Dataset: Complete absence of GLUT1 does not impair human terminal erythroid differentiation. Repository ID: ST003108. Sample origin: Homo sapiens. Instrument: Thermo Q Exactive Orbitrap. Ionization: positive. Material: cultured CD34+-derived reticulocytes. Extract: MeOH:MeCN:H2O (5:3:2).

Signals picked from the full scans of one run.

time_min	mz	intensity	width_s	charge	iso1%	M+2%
0.70	352.813	2.7e4	3	-	-	-
0.71	522.987	2.1e4	3	-	-	-
0.71	145.097	7.3e4	6	-	-	-
0.71	342.847	4.5e4	4	-	-	-
0.71	359.064	2.4e4	3	-	-	-
0.71	253.008	2.0e4	3	-	-	-
0.71	414.813	2.0e4	3	-	-	-
0.72	117.103	8.1e4	10	-	-	-
0.72	135.003	7.1e4	4	-	-	-
0.72	294.854	5.9e4	5	-	-	-
0.72	398.840	5.7e4	4	-	-	-
0.72	382.865	5.0e4	4	-	-	-
0.72	260.870	4.3e4	5	-	-	-
0.72	244.896	3.4e4	5	-	-	-
0.72	240.925	3.2e4	4	-	-	-
0.72	380.216	2.7e4	4	-	-	-
0.72	376.792	2.2e4	2	-	-	-
0.72	147.113	2.1e4	15	-	-	-
0.72	285.034	1.7e4	3	-	-	-
0.73	89.072	1.9e4	16	-	-	-
0.74	76.077	7.5e4	9	-	-	-
0.74	131.082	5.1e4	55	-	-	-
0.74	104.071	4.1e4	18	-	-	-
0.74	243.026	3.9e4	12	-	-	-
0.74	127.979	2.2e4	4	-	-	-
0.74	157.010	2.1e4	4	-	-	-
0.74	235.169	1.8e4	3	-	-	-
0.74	116.107	1.8e4	7	-	-	-
0.76	90.092	4.0e4	62	-	-	-
0.76	171.005	3.7e4	8	-	-	-
0.76	185.979	2.1e4	5	-	-	-
0.76	224.948	1.9e4	4	-	-	-
0.76	246.938	1.7e4	4	-	-	-
0.76	228.899	1.5e4	3	-	-	-
0.76	766.063	1.4e4	3	-	-	-
0.76	171.138	1.4e4	3	-	-	-
0.77	88.076	1.2e5	9	-	-	-
0.77	284.164	1.0e5	10	-	-	-
0.77	208.982	9.6e4	11	-	-	-
0.77	372.545	8.2e4	39	-	-	-
0.77	182.029	7.2e4	7	-	-	-
0.77	159.013	5.5e4	6	-	-	-
0.77	317.196	3.7e4	7	-	-	-
0.77	744.082	3.7e4	23	-	-	-
0.77	106.087	3.2e4	5	-	-	-
0.77	124.040	2.5e4	61	-	-	-
0.77	299.013	1.8e4	13	-	-	-
0.77	115.958	1.4e4	6	-	-	-
0.77	635.140	8.1e4	3	1	25	-
0.77	230.964	3.3e4	7	-	-	-
0.77	180.087	2.0e4	7	-	-	-
0.77	188.880	1.7e4	9	-	-	-
0.77	205.086	1.6e4	55	-	-	-
0.78	136.931	3.2e4	20	-	-	-
0.78	211.940	2.1e4	23	-	-	-
0.78	332.078	1.9e4	2	-	-	-
0.78	223.088	1.8e4	3	-	-	-
0.78	290.080	1.8e4	3	-	-	-
0.79	200.103	2.5e5	3	1	8	-
0.79	613.159	2.3e5	3	1	23	-
0.79	172.977	1.7e5	11	-	-	-
0.79	155.081	9.8e4	3	-	-	-
0.79	233.059	8.2e4	4	-	-	-
0.79	546.189	7.7e4	3	-	-	-
0.79	162.022	4.0e4	3	-	-	-
0.79	229.907	3.2e4	12	-	-	-
0.79	251.069	2.9e4	4	-	-	-
0.79	460.183	2.8e4	3	-	-	-
0.79	76.023	2.7e4	2	-	-	-
0.79	114.055	2.4e4	22	-	-	-
0.79	146.081	2.3e4	19	-	-	-
0.79	657.122	1.9e4	2	-	-	-
0.79	177.958	1.9e4	21	-	-	-
0.79	234.097	8.1e4	3	-	-	-
0.79	71.061	5.6e4	46	-	-	-
0.79	256.079	4.0e4	4	-	-	-
0.79	412.138	3.9e4	3	-	-	-
0.79	198.097	3.7e4	10	-	-	-
0.79	272.053	2.6e4	2	-	-	-
0.79	358.047	2.5e4	2	-	-	-
0.79	245.160	2.4e4	2	-	-	-
0.79	342.073	2.1e4	2	-	-	-
0.79	362.010	2.0e4	2	-	-	-
0.79	340.081	1.9e4	10	-	-	-
0.79	110.060	1.8e4	19	-	-	-
0.79	107.086	1.6e4	54	-	-	-
0.79	227.200	1.5e4	4	-	-	-
0.79	397.987	1.5e4	2	-	-	-
0.79	142.032	1.4e4	2	-	-	-
0.79	170.982	1.1e4	3	-	-	-
0.80	306.093	2.3e5	4	1	12	-
0.80	328.075	1.3e5	4	-	-	-
0.80	396.143	9.1e4	2	-	-	-
0.80	263.088	8.6e4	4	-	-	-
0.80	320.091	8.0e4	2	-	-	-
0.80	344.049	6.1e4	5	-	-	-
0.80	150.058	4.7e4	4	-	-	-
0.80	410.122	3.0e4	4	-	-	-
0.80	115.087	2.7e4	13	-	-	-
0.80	133.032	2.7e4	3	-	-	-
